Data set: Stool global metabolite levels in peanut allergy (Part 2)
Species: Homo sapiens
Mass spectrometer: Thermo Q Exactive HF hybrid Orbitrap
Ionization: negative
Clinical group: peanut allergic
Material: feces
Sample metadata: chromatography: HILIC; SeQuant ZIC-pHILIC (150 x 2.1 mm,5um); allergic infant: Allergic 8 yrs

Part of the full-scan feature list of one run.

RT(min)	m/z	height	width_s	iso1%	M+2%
4.75	153.0552	1.2e5	13	-	-
4.75	170.4422	9.6e4	21	-	-
4.75	128.0345	4.6e4	26	-	-
4.77	131.0707	1.0e5	26	-	-
4.77	117.0773	8.3e4	25	-	-
4.77	170.0818	7.2e4	22	-	-
4.77	269.1029	6.0e4	30	-	-
4.77	188.0712	5.0e4	24	-	-
4.79	204.0661	1.9e5	70	-	-
4.79	202.1279	7.2e4	28	-	-
4.79	170.0944	5.7e4	20	-	-
4.79	143.0706	5.4e4	5	-	-
4.79	131.0342	5.4e4	13	-	-
4.79	120.0196	5.0e4	11	-	-
4.82	145.7512	7.0e4	14	-	-
4.82	238.6231	6.3e4	10	-	-
4.86	93.0335	1.8e5	42	-	-
4.86	118.0583	1.2e5	8	-	-
4.86	120.0198	8.2e4	12	-	-
4.86	250.1579	5.3e4	10	-	-
4.86	286.1775	4.4e4	12	-	-
4.86	159.0293	4.2e4	20	-	-
4.88	183.1018	8.7e4	18	-	-
4.88	130.0865	7.3e4	41	-	-
4.88	149.0810	5.8e4	18	-	-
4.88	207.0658	5.8e4	26	-	-
4.88	160.9908	5.3e4	17	-	-
4.88	126.0552	5.0e4	28	-	-
4.88	83.0127	4.4e4	10	-	-
4.90	169.7704	2.3e5	58	-	-
4.90	129.0550	1.9e5	23	-	-
4.90	144.9746	1.6e5	35	-	-
4.90	125.0606	1.2e5	8	-	-
4.90	176.0380	1.1e5	25	-	-
4.90	106.0402	8.5e4	10	-	-
4.90	213.0199	8.3e4	39	-	-
4.90	302.1450	8.0e4	25	-	-
4.90	427.1609	7.6e4	24	-	-
4.90	96.9687	6.7e4	27	-	-
4.90	227.0921	6.5e4	59	-	-
4.90	143.0344	6.2e4	14	-	-
4.90	118.9926	5.7e4	14	-	-
4.90	237.1130	4.5e4	17	-	-
4.90	244.1268	4.4e4	30	-	-
4.90	411.2385	4.2e4	37	-	-
4.92	152.0792	7.6e4	20	-	-
4.92	142.0811	7.3e4	6	-	-
4.92	113.0235	7.2e4	13	-	-
4.92	268.1679	6.3e4	27	-	-
4.92	131.0341	5.5e4	12	-	-
4.92	186.0771	5.1e4	22	-	-
4.92	168.0294	4.8e4	13	-	-
4.92	126.0317	4.5e4	12	-	-
4.92	184.4457	4.4e4	12	-	-
4.92	141.0550	4.2e4	16	-	-
4.94	125.0092	2.2e5	9	-	-
4.94	138.0549	1.2e5	9	-	-
4.94	183.0657	7.7e4	28	-	-
4.94	300.3494	7.2e4	12	-	-
4.94	170.4423	6.7e4	17	-	-
4.94	252.0874	5.8e4	14	-	-
4.94	235.0819	5.3e4	20	-	-
4.94	166.0505	4.9e4	22	-	-
4.94	126.0552	4.4e4	20	-	-
4.94	256.1301	4.2e4	18	-	-
4.96	233.6208	4.5e4	13	-	-
4.99	271.0822	2.7e5	46	-	-
4.99	276.0723	1.4e5	31	-	-
4.99	230.1474	1.3e5	54	-	-
4.99	251.0558	7.3e4	29	-	-
4.99	169.0863	6.9e4	27	-	-
4.99	363.1086	5.9e4	36	-	-
4.99	213.0217	5.4e4	12	-	-
4.99	149.0813	4.3e4	11	-	-
5.01	115.0755	1.1e5	17	-	-
5.01	223.1083	8.7e4	41	-	-
5.01	185.1180	8.0e4	9	-	-
5.01	91.0542	7.7e4	29	-	-
5.01	185.0453	7.2e4	24	-	-
5.01	179.1140	7.1e4	34	-	-
5.01	605.2977	6.4e4	16	-	-
5.01	119.0394	6.1e4	14	-	-
5.01	129.0909	5.1e4	13	-	-
5.01	243.1149	5.0e4	13	-	-
5.01	213.0401	4.9e4	29	-	-
5.01	163.0865	4.3e4	22	-	-
5.03	166.0537	2.1e5	57	-	-
5.03	161.0450	9.1e4	18	-	-
5.03	215.0379	7.3e4	27	-	-
5.03	212.1039	6.8e4	40	-	-
5.03	190.1099	6.6e4	66	-	-
5.03	210.1258	6.4e4	9	-	-
5.03	189.0763	6.1e4	15	-	-
5.03	209.0928	5.1e4	32	-	-
5.03	203.1178	5.1e4	18	-	-
5.03	145.0499	4.5e4	28	-	-
5.03	159.0294	4.5e4	16	-	-
5.03	309.1347	4.4e4	21	-	-
5.05	154.0867	1.2e5	28	-	-
5.05	241.1447	1.1e5	19	-	-
5.05	143.1070	1.1e5	13	-	-
5.05	201.0761	1.1e5	34	-	-
5.05	171.1019	1.0e5	47	-	-
5.05	203.1281	9.7e4	35	-	-
5.05	158.0815	8.1e4	8	-	-
5.05	200.0922	7.4e4	38	-	-
5.05	226.0086	6.3e4	24	-	-
5.05	175.0605	5.9e4	17	-	-
5.05	98.0237	5.7e4	22	-	-
5.05	116.0708	5.5e4	8	-	-
5.05	168.0659	5.1e4	8	-	-
5.05	243.0294	4.7e4	13	-	-
5.05	159.0651	4.2e4	24	-	-
5.05	244.0644	4.2e4	13	-	-
5.08	125.0604	1.4e5	5	-	-
5.08	121.0123	1.1e5	23	-	-
5.08	225.1134	7.0e4	9	-	-
5.08	170.0943	6.5e4	29	-	-
5.08	99.0441	6.1e4	34	-	-
5.08	234.0802	5.5e4	36	-	-
5.08	131.0342	5.3e4	6	-	-
5.08	325.0924	5.3e4	18	-	-
5.08	269.1031	5.2e4	16	-	-
5.08	289.0717	4.2e4	17	-	-
5.10	477.2491	1.7e5	25	26	-
5.10	176.0381	6.5e4	13	-	-
5.10	235.0720	5.4e4	22	-	-
5.10	126.0320	4.5e4	17	-	-
5.12	201.1239	2.5e5	48	-	-
5.12	195.0658	1.8e5	30	-	-
5.12	101.0234	1.7e5	5	-	-
5.12	160.4265	1.4e5	33	-	-
5.12	144.0659	1.1e5	29	-	-
5.12	114.9354	9.4e4	22	-	-
5.12	269.1757	6.3e4	29	-	-
5.12	172.0608	5.0e4	25	-	-
5.12	124.0396	4.3e4	13	-	-
5.14	224.0115	1.5e5	30	-	-
5.14	143.1069	1.0e5	10	-	-
5.14	161.0450	9.6e4	8	-	-
5.14	233.0663	8.7e4	32	-	-
5.14	182.0816	7.8e4	34	-	-
5.14	212.0558	7.0e4	5	-	-
5.14	211.0609	6.9e4	19	-	-
5.14	322.1295	5.2e4	10	-	-
5.14	178.0917	4.9e4	28	-	-
5.14	261.0878	4.8e4	17	-	-
5.14	327.1812	4.7e4	10	-	-
5.14	281.2482	4.4e4	9	-	-
5.14	468.2500	4.2e4	20	-	-
5.14	140.0709	4.2e4	12	-	-
5.16	259.1185	1.9e5	42	-	-
5.16	196.0609	1.9e5	38	-	-
5.16	193.0501	1.0e5	22	-	-
5.16	193.9943	1.0e5	21	-	-
5.16	184.1094	7.6e4	12	-	-
5.16	332.1218	5.7e4	16	-	-
5.16	146.0274	5.1e4	8	-	-
5.16	133.0499	4.3e4	8	-	-
5.18	87.0523	1.4e5	11	-	-
5.18	87.0732	1.1e5	26	-	-
5.18	87.0359	1.0e5	15	-	-
5.18	144.0658	1.0e5	17	-	-
5.18	219.0867	8.9e4	32	-	-
5.18	178.4418	7.8e4	20	-	-
5.18	143.0342	7.6e4	16	-	-
5.18	138.0189	5.4e4	11	-	-
5.18	174.9851	4.5e4	18	-	-
5.18	183.7740	4.3e4	12	-	-
5.20	117.0549	1.6e5	15	-	-
5.20	183.1021	9.2e4	21	-	-
5.20	224.0560	8.6e4	35	-	-
5.20	116.0708	6.6e4	13	-	-
5.20	131.0705	6.5e4	14	-	-
5.20	99.0437	6.3e4	12	-	-
5.20	90.9699	5.6e4	7	-	-
5.20	179.0992	4.7e4	14	-	-
5.20	301.1652	4.6e4	7	-	-
5.20	88.0392	4.5e4	14	-	-
5.20	140.0821	4.4e4	16	-	-
5.20	75.0076	4.2e4	7	-	-
5.20	151.7545	4.1e4	16	-	-
5.23	143.0343	9.6e4	21	-	-
5.23	88.0621	8.7e4	32	-	-
5.23	247.1182	5.6e4	25	-	-
5.23	181.0496	5.5e4	7	-	-
5.23	239.1035	4.7e4	18	-	-
5.25	156.0658	1.5e5	13	-	-
5.25	187.0609	9.3e4	16	-	-
5.25	197.1174	7.0e4	11	-	-
5.25	189.0763	6.6e4	9	-	-
5.25	302.1720	6.3e4	24	-	-
5.25	200.5317	6.3e4	61	-	-
5.25	301.0349	6.2e4	8	-	-
5.25	227.0556	6.0e4	27	-	-
5.25	155.0343	5.3e4	7	-	-
5.25	647.2718	5.0e4	20	-	-
5.25	237.1241	4.5e4	15	-	-
5.25	174.0218	4.4e4	9	-	-
5.25	559.2238	4.2e4	10	-	-
